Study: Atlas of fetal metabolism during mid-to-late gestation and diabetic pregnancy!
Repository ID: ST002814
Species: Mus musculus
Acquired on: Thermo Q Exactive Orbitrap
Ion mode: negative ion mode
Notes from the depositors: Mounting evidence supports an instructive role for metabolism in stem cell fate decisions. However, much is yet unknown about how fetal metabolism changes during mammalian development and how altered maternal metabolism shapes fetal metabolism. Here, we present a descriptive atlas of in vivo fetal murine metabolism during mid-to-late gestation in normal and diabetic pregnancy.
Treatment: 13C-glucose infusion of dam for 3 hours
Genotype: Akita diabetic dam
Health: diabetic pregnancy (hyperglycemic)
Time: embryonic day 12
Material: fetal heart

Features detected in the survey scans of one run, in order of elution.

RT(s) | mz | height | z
598 | 196.9276 | 1.5e4 | -
598 | 173.0438 | 1.4e4 | -
598 | 254.8743 | 1.4e4 | -
598 | 237.0392 | 1.3e4 | -
598 | 257.0194 | 9.9e3 | -
602 | 182.0080 | 2.2e5 | 1
602 | 338.0649 | 1.7e5 | -
602 | 168.9796 | 6.4e4 | -
602 | 402.0091 | 5.5e4 | -
602 | 205.0129 | 3.8e4 | -
602 | 505.0747 | 3.5e4 | -
602 | 176.9403 | 2.0e4 | -
602 | 154.0129 | 1.6e4 | -
602 | 178.0131 | 1.4e4 | -
602 | 96.9786 | 1.3e4 | -
602 | 201.0753 | 1.0e4 | -
605 | 182.9544 | 7.4e4 | -
605 | 217.0704 | 7.3e4 | -
605 | 387.0430 | 5.9e4 | -
605 | 211.9951 | 3.3e4 | -
605 | 184.0598 | 2.1e4 | -
605 | 142.9793 | 1.8e4 | -
605 | 161.0227 | 1.6e4 | -
605 | 157.0602 | 1.2e4 | -
605 | 245.0656 | 1.0e4 | -
609 | 271.0561 | 2.1e5 | -
609 | 236.0222 | 1.3e5 | -
609 | 655.1067 | 7.1e4 | 1
609 | 753.0809 | 4.5e4 | -
609 | 251.0550 | 3.9e4 | -
609 | 829.0760 | 3.3e4 | -
609 | 313.0026 | 3.2e4 | -
609 | 144.0285 | 3.1e4 | -
609 | 569.5489 | 3.0e4 | 2
609 | 807.0953 | 3.0e4 | -
609 | 88.9758 | 3.0e4 | -
609 | 182.9809 | 2.9e4 | -
609 | 184.9513 | 2.6e4 | -
609 | 184.9527 | 2.5e4 | -
609 | 747.0673 | 2.5e4 | -
609 | 262.9522 | 2.3e4 | -
609 | 305.0868 | 2.1e4 | -
609 | 179.0184 | 1.4e4 | -
609 | 251.0185 | 1.1e4 | -
609 | 180.0651 | 9.7e3 | -
612 | 731.1001 | 1.6e5 | 1
612 | 306.0655 | 1.2e5 | 2
612 | 667.0616 | 8.0e4 | 1
612 | 88.9830 | 5.2e4 | -
612 | 649.0926 | 5.0e4 | 1
612 | 822.2298 | 5.0e4 | 1
612 | 917.2168 | 4.8e4 | -
612 | 156.0033 | 4.4e4 | -
612 | 682.1086 | 2.7e4 | -
612 | 139.0384 | 2.3e4 | -
612 | 630.1156 | 2.3e4 | -
612 | 152.7867 | 2.2e4 | -
612 | 977.6970 | 2.1e4 | -
612 | 333.0269 | 1.9e4 | -
612 | 318.0925 | 1.8e4 | -
612 | 920.2026 | 1.6e4 | -
612 | 226.9526 | 1.5e4 | -
612 | 249.0029 | 1.4e4 | -
612 | 187.0960 | 1.1e4 | -
612 | 77.0129 | 1.0e4 | -
615 | 210.9708 | 2.2e5 | -
615 | 588.0722 | 1.7e5 | 1
615 | 88.9778 | 1.1e5 | -
615 | 288.9485 | 9.2e4 | -
615 | 88.9638 | 5.8e4 | -
615 | 209.9745 | 5.5e4 | -
615 | 320.0608 | 5.4e4 | -
615 | 254.9805 | 4.4e4 | -
615 | 88.9935 | 4.4e4 | -
615 | 88.9806 | 4.1e4 | -
615 | 307.1499 | 3.4e4 | -
615 | 132.9934 | 3.2e4 | -
615 | 275.0870 | 3.1e4 | -
615 | 293.5328 | 3.1e4 | -
615 | 182.9736 | 2.9e4 | -
615 | 182.9458 | 2.8e4 | -
615 | 88.9909 | 2.4e4 | -
615 | 287.9520 | 2.2e4 | -
615 | 198.0141 | 2.0e4 | -
615 | 154.0240 | 1.9e4 | -
615 | 175.9970 | 1.9e4 | -
615 | 112.0136 | 1.8e4 | -
615 | 720.1061 | 1.8e4 | -
615 | 112.9864 | 1.7e4 | -
615 | 230.9275 | 1.5e4 | -
615 | 236.1724 | 1.5e4 | -
615 | 137.0340 | 1.3e4 | -
615 | 199.0962 | 1.2e4 | -
615 | 183.1011 | 1.1e4 | -
615 | 85.0028 | 1.0e4 | -
619 | 110.9683 | 2.1e5 | -
619 | 220.9381 | 1.7e5 | -
619 | 714.2413 | 1.2e5 | 1
619 | 535.0817 | 1.2e5 | 2
619 | 610.1102 | 1.0e5 | -
